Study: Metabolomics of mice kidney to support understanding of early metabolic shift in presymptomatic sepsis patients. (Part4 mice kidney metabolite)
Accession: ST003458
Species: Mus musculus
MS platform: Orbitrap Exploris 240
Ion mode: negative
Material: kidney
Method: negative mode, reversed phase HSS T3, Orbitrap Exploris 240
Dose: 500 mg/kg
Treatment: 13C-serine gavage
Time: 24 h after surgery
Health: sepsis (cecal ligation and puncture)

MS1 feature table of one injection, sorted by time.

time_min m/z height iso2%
4.47 343.210 1.5e5 -
4.48 219.081 5.5e5 -
4.48 215.868 5.0e5 -
4.48 217.866 3.0e5 -
4.48 127.870 2.7e5 -
4.48 267.146 2.3e5 -
4.48 318.131 1.7e5 -
4.48 308.162 1.7e5 -
4.48 197.902 1.6e5 -
4.48 364.003 1.5e5 -
4.48 343.945 1.4e5 -
4.48 353.974 1.3e5 -
4.48 306.008 1.1e5 -
4.48 345.942 9.0e4 -
4.49 125.873 4.0e5 -
4.49 229.874 1.4e5 -
4.49 207.837 1.3e5 -
4.49 205.840 1.3e5 -
4.49 307.856 1.1e5 -
4.49 180.900 1.0e5 -
4.49 136.910 1.0e5 -
4.50 132.868 2.3e5 -
4.50 134.865 1.8e5 -
4.50 155.874 1.3e5 -
4.50 219.845 1.2e5 -
4.50 126.881 9.7e4 -
4.51 354.178 2.7e5 -
4.51 162.839 2.6e5 -
4.51 160.842 2.5e5 -
4.53 215.073 5.8e5 -
4.53 259.999 4.9e5 -
4.53 193.944 2.7e5 -
4.53 185.963 2.4e5 -
4.53 277.086 2.3e5 -
4.53 203.973 2.1e5 -
4.53 219.009 2.1e5 -
4.53 250.911 1.4e5 -
4.53 214.077 1.4e5 -
4.53 315.950 1.3e5 -
4.53 192.936 1.3e5 -
4.53 260.940 1.3e5 -
4.53 305.921 1.2e5 -
4.53 231.899 1.1e5 -
4.53 202.965 1.0e5 -
4.53 287.916 9.5e4 -
4.54 369.099 6.0e5 -
4.54 326.111 2.0e5 -
4.55 202.120 1.7e5 -
4.56 429.247 3.8e5 -
4.56 115.040 1.9e5 -
4.56 248.925 1.3e5 -
4.57 265.019 5.8e5 5
4.57 296.956 2.5e5 14
4.57 108.020 2.4e5 -
4.57 313.959 1.7e5 -
4.57 154.036 1.5e5 -
4.57 152.024 1.3e5 -
4.57 239.903 1.2e5 -
4.57 337.960 1.1e5 -
4.57 402.984 1.0e5 -
4.57 250.951 9.9e4 -
4.59 759.439 6.0e5 -
4.59 295.094 4.6e5 -
4.59 308.125 3.5e5 -
4.59 345.214 2.9e5 -
4.60 281.114 5.8e5 -
4.60 551.295 5.2e5 -
4.60 116.929 1.9e5 -
4.60 356.000 1.1e5 -
4.60 602.279 1.0e5 -
4.62 377.956 7.2e5 32
4.62 475.205 3.5e5 -
4.62 407.052 3.2e5 -
4.62 200.056 2.6e5 -
4.62 342.987 1.9e5 -
4.62 129.019 1.6e5 -
4.62 403.904 1.6e5 -
4.62 405.901 1.5e5 37
4.62 302.045 1.4e5 -
4.62 383.990 1.4e5 -
4.62 111.020 1.3e5 -
4.62 466.206 1.0e5 -
4.62 385.989 9.0e4 -
4.63 219.081 6.1e5 -
4.63 347.109 1.5e5 -
4.63 463.150 1.3e5 -
4.64 231.099 2.1e5 -
4.65 405.163 4.0e5 -
4.65 329.220 3.6e5 -
4.65 279.996 1.5e5 -
4.65 247.963 9.0e4 -
4.66 188.056 2.0e5 -
4.66 276.102 1.9e5 -
4.66 170.046 1.8e5 -
4.66 369.979 1.4e5 -
4.67 361.173 4.4e5 -
4.67 259.094 2.9e5 -
4.67 371.082 2.4e5 -
4.67 179.021 1.9e5 -
4.67 344.031 1.6e5 -
